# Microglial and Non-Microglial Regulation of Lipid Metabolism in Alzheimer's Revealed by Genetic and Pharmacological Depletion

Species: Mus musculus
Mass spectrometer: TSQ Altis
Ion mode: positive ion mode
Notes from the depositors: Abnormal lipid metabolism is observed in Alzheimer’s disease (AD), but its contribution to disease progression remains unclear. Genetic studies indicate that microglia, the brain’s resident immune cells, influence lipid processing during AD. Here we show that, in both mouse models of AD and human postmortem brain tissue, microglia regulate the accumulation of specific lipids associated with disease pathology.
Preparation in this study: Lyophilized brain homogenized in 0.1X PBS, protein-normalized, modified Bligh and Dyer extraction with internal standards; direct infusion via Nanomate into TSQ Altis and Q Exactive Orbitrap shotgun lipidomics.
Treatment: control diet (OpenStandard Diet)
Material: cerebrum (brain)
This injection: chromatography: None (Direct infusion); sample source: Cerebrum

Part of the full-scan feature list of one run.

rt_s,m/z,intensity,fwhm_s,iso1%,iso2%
313,718.6,1.1e5,7,-,-
313,834.7,2.1e5,10,-,-
315,832.7,1.7e5,5,-,-
315,833.6,1.5e5,5,-,-
315,830.6,1.1e5,7,-,-
316,804.8,1.4e5,5,-,-
317,774.6,1.8e5,5,-,-
317,817.6,5.4e5,3,53,25
318,820.6,2.0e5,3,-,-
318,715.4,1.4e5,6,52,-
319,771.5,2.0e5,3,-,-
319,770.6,1.5e5,3,-,-
319,694.4,1.4e5,4,-,-
319,693.4,1.3e5,4,-,-
320,653.4,1.2e5,5,-,-
321,629.5,2.3e5,3,26,-
321,802.0,1.6e5,4,-,-
321,722.4,1.6e5,7,-,-
321,803.0,1.4e5,3,-,-
321,823.6,1.6e5,4,71,-
322,811.6,2.1e5,3,-,-
322,645.4,1.9e5,4,-,-
322,644.5,1.3e5,5,-,-
323,827.6,1.3e5,3,-,-
323,825.5,1.1e5,5,-,-
324,601.4,4.4e5,3,36,-
324,603.5,2.3e5,3,-,-
324,600.5,1.9e5,3,-,-
324,604.4,1.7e5,3,-,-
324,805.6,1.4e5,6,-,-
324,801.6,1.2e5,6,-,-
325,835.6,1.3e5,5,-,-
325,789.6,5.1e5,3,56,-
325,663.4,1.2e5,6,-,-
326,750.5,1.3e5,5,-,-
326,748.3,1.3e5,3,-,-
327,760.5,1.4e5,8,-,-
328,734.5,2.5e5,3,69,-
329,815.6,2.8e5,5,-,-
330,897.6,1.2e5,3,-,-
331,780.7,1.9e5,13,-,-
331,779.6,1.9e5,6,-,-
331,695.3,1.1e5,4,-,-
331,723.9,1.1e5,9,-,-
332,821.6,1.4e5,6,-,-
332,822.3,1.4e5,3,66,-
333,832.6,2.7e5,3,58,24
333,834.7,2.1e5,5,46,-
333,603.4,2.0e5,5,-,-
333,601.5,1.8e5,5,-,-
333,605.3,1.4e5,3,53,-
333,604.4,1.3e5,7,-,-
333,743.6,1.3e5,3,-,-
334,839.6,2.3e5,5,-,-
334,715.6,2.2e5,3,-,-
334,836.6,1.1e5,5,83,-
335,793.6,2.6e5,3,-,-
336,753.6,2.1e5,10,-,-
336,752.6,1.5e5,5,-,-
336,660.3,1.3e5,4,-,-
336,751.5,1.2e5,4,-,-
336,750.6,1.2e5,3,-,-
337,819.7,1.8e5,3,-,-
337,821.6,1.6e5,5,83,-
337,804.7,2.0e5,7,-,-
337,803.7,1.7e5,4,-,-
337,806.6,1.6e5,4,-,-
338,765.6,4.5e5,3,-,-
338,764.5,3.1e5,3,-,-
338,760.5,1.9e5,5,44,-
339,723.4,1.7e5,3,-,-
339,722.5,1.4e5,3,-,-
339,717.8,1.2e5,6,21,-
339,781.6,1.1e5,6,-,-
340,623.2,1.4e5,6,-,-
341,603.4,3.2e5,3,39,-
341,775.5,1.3e5,7,-,-
341,705.6,1.2e5,4,46,-
341,776.8,1.2e5,10,-,-
341,816.6,8.8e5,3,-,-
341,820.6,1.9e5,3,-,-
341,815.6,1.7e5,5,-,-
343,774.6,2.0e5,5,-,-
343,771.7,1.8e5,3,-,-
343,773.6,1.5e5,5,-,-
344,619.4,1.3e5,6,-,-
344,620.5,1.2e5,4,-,-
345,601.5,3.1e5,2,35,-
345,600.4,1.5e5,4,-,-
345,603.4,2.7e5,4,53,-
345,742.9,1.6e5,4,-,-
345,743.6,1.5e5,4,27,27
346,740.5,1.3e6,4,52,-
346,780.2,1.4e5,6,75,-
347,765.5,3.0e5,6,-,-
347,764.6,2.2e5,7,-,-
347,694.5,1.5e5,3,-,-
347,695.5,1.3e5,3,-,-
347,697.6,1.2e5,4,-,-
348,803.7,3.1e5,3,57,-
348,679.4,2.4e5,3,-,-
348,802.6,2.2e5,5,-,-
348,806.1,1.4e5,6,-,-
349,723.6,2.3e5,6,-,-
349,673.3,1.2e5,5,-,-
349,715.6,1.5e5,4,71,-
350,781.5,1.5e5,3,-,-
350,613.2,1.3e5,5,43,-
350,783.4,1.1e5,6,-,-
351,709.5,1.2e5,6,-,-
352,704.9,1.2e5,4,38,-
353,791.1,1.4e5,6,-,-
353,865.7,1.2e5,3,-,-
353,694.7,1.1e5,5,-,-
354,681.4,8.2e5,3,-,-
354,666.8,1.5e5,5,-,-
362,970.5,7.4e6,10,74,-
362,896.2,3.5e6,9,-,-
362,988.5,2.1e6,9,72,-
362,905.6,1.9e6,10,-,-
362,942.6,1.9e6,9,77,-
362,969.6,1.8e6,11,38,-
362,968.8,1.6e6,10,-,-
362,902.6,1.5e6,9,62,-
362,984.7,1.4e6,9,67,-
362,915.7,1.3e6,9,69,-
362,914.6,1.3e6,14,-,-
362,937.6,1.2e6,9,73,-
362,892.5,1.2e6,9,81,-
362,913.7,1.2e6,12,-,-
362,998.7,1.2e6,9,59,-
362,952.6,1.1e6,11,71,-
362,919.6,1.1e6,9,90,-
362,886.6,1.1e6,8,-,-
362,929.7,1.0e6,9,-,-
362,900.5,1.0e6,9,76,-
362,887.6,1.0e6,10,73,-
362,910.6,1.0e6,9,85,-
362,925.6,9.6e5,10,69,-
362,986.6,9.5e5,9,52,-
362,904.6,9.3e5,10,-,-
362,957.6,9.3e5,10,78,-
362,939.7,9.3e5,9,-,-
362,912.6,9.0e5,9,-,-
362,997.6,8.2e5,9,-,-
362,909.5,8.2e5,9,-,-
362,956.6,8.2e5,10,-,-
362,927.6,8.1e5,9,-,-
362,961.6,8.0e5,9,81,-
362,951.6,7.7e5,9,-,-
362,955.6,7.6e5,9,-,-
362,947.6,7.6e5,10,78,-
362,966.5,7.6e5,10,89,-
362,945.7,7.4e5,10,71,21
362,959.6,7.4e5,10,96,-
362,931.5,7.3e5,10,-,-
362,935.6,7.1e5,9,82,-
362,932.6,7.0e5,10,94,-
362,965.6,6.9e5,10,-,-
362,983.6,6.9e5,9,-,-
362,891.5,6.8e5,10,-,-
362,934.6,6.7e5,11,-,-
362,950.5,6.1e5,10,-,-
362,979.5,6.0e5,9,87,-
362,890.6,6.0e5,9,-,-
362,975.6,5.9e5,10,54,-
362,949.7,5.7e5,11,-,-
362,908.6,5.6e5,11,-,-
362,981.7,5.4e5,10,81,-
362,881.7,5.4e5,9,-,-
362,992.7,5.2e5,10,94,-
362,885.7,5.1e5,34,-,-
362,884.6,5.0e5,33,-,-
362,994.7,5.0e5,10,89,-
362,977.8,3.8e5,9,86,-
362,963.4,3.0e5,9,-,-
362,996.3,2.3e5,10,-,-
362,980.2,2.0e5,33,-,-
363,766.6,1.5e7,13,50,29
363,680.4,1.2e7,18,50,16
363,740.6,7.5e6,10,49,24
363,794.6,5.5e6,10,60,30
363,613.4,4.7e6,9,53,-
363,816.6,4.0e6,33,64,-
363,617.4,4.0e6,9,51,-
363,733.4,3.7e6,10,-,-
363,812.6,3.6e6,33,64,-
363,607.4,3.5e6,9,50,-
363,657.5,3.4e6,9,-,-
363,694.5,3.4e6,14,53,-
363,685.2,3.3e6,10,62,-
363,633.4,3.1e6,9,53,-
363,667.3,3.1e6,9,57,-
363,611.4,3.1e6,9,61,-
363,661.5,3.1e6,9,55,-
363,798.6,3.0e6,33,68,-
363,714.3,2.9e6,10,-,-
363,765.6,2.8e6,13,-,-
363,705.5,2.7e6,10,53,-
363,701.5,2.7e6,9,53,-
363,752.5,2.6e6,10,-,-
363,621.4,2.6e6,9,52,-
363,792.6,2.5e6,33,-,-
363,774.5,2.5e6,34,64,-
363,631.5,2.5e6,10,55,-
363,715.5,2.5e6,9,51,-
363,609.4,2.4e6,9,-,-
363,703.4,2.4e6,9,-,-
363,751.5,2.4e6,10,-,-
363,793.6,2.4e6,10,-,-
363,658.5,2.4e6,9,-,-
363,840.6,2.3e6,10,65,-
363,649.2,2.3e6,10,24,-
363,629.4,2.3e6,9,63,-
363,627.5,2.3e6,9,65,-
363,746.5,2.2e6,30,-,-
363,677.5,2.2e6,9,-,-
363,605.4,2.2e6,9,-,-
363,601.5,2.2e6,9,57,-
363,814.6,2.1e6,33,75,-
363,780.6,2.1e6,10,-,-
363,615.5,2.1e6,11,-,-
363,764.6,2.0e6,33,-,-
363,737.6,2.0e6,12,-,-
363,603.5,2.0e6,10,61,-
363,679.4,2.0e6,10,-,-
363,722.5,2.0e6,10,-,-
363,659.5,2.0e6,10,59,-
363,600.4,2.0e6,9,-,-
363,739.6,2.0e6,9,-,-
363,640.4,1.9e6,9,-,-
363,692.5,1.9e6,17,-,-
363,721.5,1.9e6,9,-,-
363,647.5,1.9e6,10,37,-
363,653.4,1.9e6,9,-,-
363,770.6,1.9e6,33,-,-
363,625.3,1.9e6,9,-,-
363,747.5,1.8e6,10,-,-
363,754.5,1.8e6,9,-,-
363,645.5,1.8e6,9,54,-
363,687.4,1.8e6,9,-,-
363,723.5,1.8e6,9,-,-
363,673.4,1.8e6,10,-,-
363,738.6,1.8e6,10,-,-
363,749.5,1.8e6,9,-,-
363,724.5,1.8e6,10,67,-
363,700.5,1.7e6,9,-,-
363,756.6,1.7e6,10,74,-
363,748.6,1.7e6,10,-,-
363,771.6,1.7e6,11,-,-
363,641.4,1.7e6,9,34,-
363,777.6,1.7e6,10,-,-
363,787.6,1.7e6,30,-,-
363,610.4,1.7e6,9,-,-
363,758.6,1.7e6,31,-,-
363,803.6,1.6e6,9,-,-
363,623.4,1.6e6,9,-,-
363,755.6,1.5e6,9,-,-
363,689.5,1.5e6,9,70,-
363,759.6,1.5e6,34,-,-
363,833.7,1.5e6,30,-,-
363,671.5,1.5e6,9,-,-
363,616.5,1.5e6,10,-,-
363,693.5,1.5e6,11,-,-
363,848.6,1.5e6,32,-,-
363,619.4,1.5e6,9,-,-
363,651.4,1.5e6,9,59,-
363,773.5,1.5e6,11,-,-
363,736.6,1.4e6,30,-,-
363,691.5,1.4e6,9,-,-
363,696.5,1.4e6,10,-,-
363,838.6,1.4e6,30,69,-
363,820.7,1.4e6,30,58,-
363,797.6,1.4e6,30,-,-
363,719.3,1.4e6,9,61,-
363,637.4,1.4e6,10,-,-
363,801.6,1.4e6,10,-,-
363,656.5,1.4e6,9,-,-
363,626.4,1.4e6,9,-,-
363,772.6,1.4e6,10,-,-
363,778.6,1.4e6,18,-,-
363,779.6,1.4e6,18,-,-
363,655.3,1.4e6,10,-,-
363,730.5,1.3e6,10,-,-
363,639.4,1.3e6,10,-,-
363,709.5,1.3e6,9,-,-
363,707.5,1.3e6,9,-,-
363,717.5,1.3e6,9,54,-
363,802.6,1.3e6,33,-,-
363,729.5,1.3e6,10,-,-
363,710.5,1.3e6,9,-,-
363,708.5,1.3e6,9,-,-
363,638.4,1.2e6,9,-,-
363,620.4,1.2e6,9,-,-
363,699.5,1.2e6,9,-,-
363,624.4,1.2e6,9,-,-
363,665.4,1.2e6,9,-,-
363,711.5,1.2e6,9,-,-
363,712.5,1.1e6,9,70,-
363,672.5,1.1e6,10,-,-
363,697.5,1.1e6,9,-,-
363,829.6,1.0e6,10,-,-
363,727.5,1.0e6,9,-,-
363,824.6,9.9e5,9,-,-
363,837.6,9.9e5,30,-,-
363,844.6,9.8e5,30,-,-
363,825.6,9.7e5,10,-,-
363,698.5,9.5e5,9,-,-
363,830.6,9.5e5,10,-,-
363,636.5,9.5e5,10,-,-
363,726.6,9.3e5,9,-,-
363,847.6,8.8e5,9,-,-
363,666.4,8.6e5,10,-,-
363,644.5,8.6e5,9,-,-
363,664.5,8.2e5,9,-,-
363,728.5,8.2e5,30,-,-
363,851.6,6.8e5,10,-,-
363,642.2,6.4e5,10,-,-
363,877.6,4.2e5,31,-,-
364,788.6,4.9e6,33,67,-
364,782.5,3.6e6,30,64,-
364,669.4,2.0e6,10,63,-
364,804.6,1.8e6,10,69,-
364,808.6,1.6e6,30,69,-
364,786.6,1.6e6,30,-,-
364,811.6,1.5e6,31,-,-
364,676.5,1.3e6,30,-,-
364,720.0,3.7e5,11,-,-
364,870.4,2.1e5,14,-,-
364,885.2,1.1e5,12,-,-
365,655.6,2.4e5,11,-,-
365,867.7,2.0e5,14,-,-
365,952.8,1.8e5,11,-,-
365,967.1,1.1e5,4,-,-
366,672.8,3.5e5,14,-,-
366,635.3,3.4e5,13,-,-
366,944.1,1.4e5,6,-,-
366,921.0,1.6e5,13,-,-
367,643.0,2.1e5,6,-,-
368,891.2,2.3e5,5,-,-
368,897.0,2.1e5,21,-,-
368,950.8,1.7e5,6,-,-
369,997.4,1.7e5,6,-,-
370,667.2,4.4e5,5,-,-
370,988.7,2.6e5,9,-,-
370,675.4,2.6e6,30,-,-
370,753.6,1.7e6,5,-,-
370,731.5,7.5e5,18,-,-
370,822.5,6.8e5,22,-,-
370,914.8,4.1e5,22,-,-
370,876.6,3.9e5,20,-,-
370,883.6,3.7e5,33,-,-
370,873.6,3.5e5,25,-,-
370,871.7,3.4e5,9,-,-
370,865.6,3.0e5,33,-,-
370,935.6,2.3e5,20,-,-
370,983.3,2.1e5,7,-,-
370,985.2,2.0e5,6,-,-
371,686.4,7.9e5,21,-,-
371,850.6,6.8e5,33,-,-
371,685.4,6.7e5,19,-,-
371,678.4,6.7e5,5,-,-
371,667.4,5.7e5,18,-,-
371,860.6,5.6e5,25,68,-
371,853.6,5.2e5,32,-,-
371,898.6,4.6e5,25,70,-
371,897.7,4.6e5,22,-,-
371,862.7,4.4e5,20,82,-
371,635.5,4.3e5,18,-,-
371,852.6,4.3e5,20,-,-
371,859.6,4.3e5,20,-,-
371,871.6,3.3e5,22,-,-
371,866.6,3.3e5,31,84,-
371,875.5,3.1e5,18,-,-
371,982.5,1.8e5,23,-,-
371,940.9,1.6e5,23,-,-
372,832.6,1.5e6,33,-,-
372,842.6,1.2e6,30,62,-
372,845.6,6.8e5,18,-,-
372,846.6,6.5e5,21,-,-
372,608.4,5.6e5,3,-,-
372,649.5,5.1e5,9,-,-
372,663.5,4.7e5,22,-,-
372,716.5,4.4e5,21,-,-
372,862.6,4.3e5,6,83,-
372,983.9,3.5e5,18,-,-
372,895.5,3.4e5,30,-,-
372,941.3,3.3e5,18,-,-
372,869.7,3.2e5,24,-,-
372,726.9,2.5e5,18,-,-
372,930.4,2.5e5,5,-,-
372,909.6,2.4e5,24,-,-
372,957.7,2.2e5,6,-,-
372,974.5,2.1e5,33,97,-
372,963.5,2.1e5,18,-,-
372,994.3,1.9e5,6,68,-
373,760.5,9.0e6,22,51,-
373,674.4,5.0e6,30,-,-
373,734.5,4.8e6,30,47,-
373,806.6,2.3e6,31,62,-
